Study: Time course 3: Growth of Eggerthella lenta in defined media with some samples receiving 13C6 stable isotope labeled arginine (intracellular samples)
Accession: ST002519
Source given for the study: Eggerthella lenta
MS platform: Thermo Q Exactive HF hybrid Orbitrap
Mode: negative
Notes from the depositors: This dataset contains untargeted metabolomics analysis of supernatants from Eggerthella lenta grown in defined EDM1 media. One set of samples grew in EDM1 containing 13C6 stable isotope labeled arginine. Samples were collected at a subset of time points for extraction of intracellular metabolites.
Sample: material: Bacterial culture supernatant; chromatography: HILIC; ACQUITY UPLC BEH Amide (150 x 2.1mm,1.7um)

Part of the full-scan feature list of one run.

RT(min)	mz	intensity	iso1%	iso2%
7.25	90.9998	1.2e4	-	-
7.25	194.9560	1.0e4	-	-
7.25	349.8675	9.9e3	-	-
7.27	115.9159	6.9e4	-	-
7.27	198.8645	5.1e4	-	-
7.27	95.9762	2.6e4	-	-
7.27	125.8999	1.4e4	-	-
7.27	113.9485	1.2e4	-	-
7.27	225.9060	1.2e4	-	-
7.27	329.8392	9.1e3	-	-
7.28	158.0459	1.5e4	-	-
7.28	506.7728	1.2e4	-	-
7.28	161.8848	1.1e4	-	-
7.28	182.8714	1.0e4	-	-
7.28	187.0977	8.7e3	-	-
7.29	261.8512	2.1e4	-	-
7.29	173.9218	1.5e4	-	-
7.29	257.8468	1.3e4	-	-
7.29	98.9212	9.6e3	-	-
7.30	119.0350	5.7e4	-	-
7.30	333.8963	1.7e4	-	-
7.30	220.8493	1.6e4	-	-
7.30	112.0404	1.3e4	-	-
7.30	115.9335	1.2e4	-	-
7.30	78.9860	1.0e4	-	-
7.31	100.9375	6.4e4	-	-
7.31	311.8338	4.3e4	-	-
7.31	340.7964	2.4e4	-	-
7.31	116.8985	2.0e4	-	-
7.31	114.0197	1.9e4	-	-
7.31	337.7970	1.9e4	-	-
7.31	197.9095	1.6e4	-	-
7.31	113.0075	1.5e4	-	-
7.31	231.9250	1.5e4	-	-
7.31	173.9687	1.3e4	-	-
7.31	221.9142	1.2e4	-	-
7.31	141.0305	1.1e4	-	-
7.31	356.8310	1.1e4	-	-
7.31	339.7967	1.1e4	-	-
7.31	152.9256	9.8e3	-	-
7.31	150.9164	9.5e3	-	-
7.31	95.0253	8.3e3	-	-
7.32	212.9110	3.9e4	-	-
7.32	91.0204	3.3e4	-	-
7.32	128.9286	3.3e4	-	-
7.32	232.8257	1.5e4	-	-
7.32	136.8947	1.2e4	-	-
7.32	186.8881	8.7e3	-	-
7.33	100.9372	7.6e4	-	-
7.33	108.9356	2.1e4	-	-
7.33	174.8872	1.9e4	-	-
7.33	168.8364	1.5e4	-	-
7.33	334.7978	1.3e4	-	-
7.33	273.8835	1.3e4	-	-
7.33	175.8875	9.8e3	-	-
7.33	233.9364	9.4e3	-	-
7.33	99.9075	8.8e3	-	-
7.35	132.9235	7.7e4	-	-
7.35	144.9166	5.3e4	-	-
7.35	146.0459	4.6e4	-	-
7.35	133.0667	4.5e4	-	-
7.35	313.8369	4.2e4	-	-
7.35	176.0387	3.8e4	-	-
7.35	91.0061	2.7e4	-	-
7.35	132.0302	1.9e4	-	-
7.35	307.8811	1.9e4	-	-
7.35	195.9138	1.8e4	-	-
7.35	385.8338	1.8e4	-	-
7.35	215.8691	1.1e4	-	-
7.35	142.8970	7.5e3	-	-
7.36	73.0295	6.4e4	-	-
7.36	192.9114	4.5e4	-	-
7.36	131.0542	2.9e4	-	-
7.36	83.9308	2.6e4	-	-
7.36	178.0511	2.2e4	-	-
7.36	196.9100	1.4e4	-	-
7.36	406.8471	1.1e4	-	-
7.36	349.8675	9.8e3	-	-
7.36	373.8082	9.5e3	-	-
7.36	138.9069	8.9e3	-	-
7.37	274.8911	4.1e4	-	-
7.37	260.9163	4.0e4	-	-
7.37	196.9032	3.5e4	-	-
7.37	379.8214	2.2e4	-	-
7.37	84.9387	2.0e4	-	-
7.37	175.9087	1.5e4	-	-
7.37	238.8359	1.0e4	-	-
7.37	211.9148	8.6e3	-	-
7.38	129.0194	5.7e4	-	-
7.38	157.9313	4.2e4	-	-
7.38	174.9562	3.1e4	-	-
7.40	80.9749	2.8e4	-	-
7.41	143.9157	6.6e4	-	-
7.41	100.9261	5.9e4	-	-
7.41	116.9047	5.7e4	-	-
7.41	229.9011	4.5e4	-	-
7.41	117.0386	4.1e4	-	-
7.41	142.9818	3.2e4	-	-
7.41	119.9243	2.3e4	-	-
7.41	61.9792	1.9e4	-	-
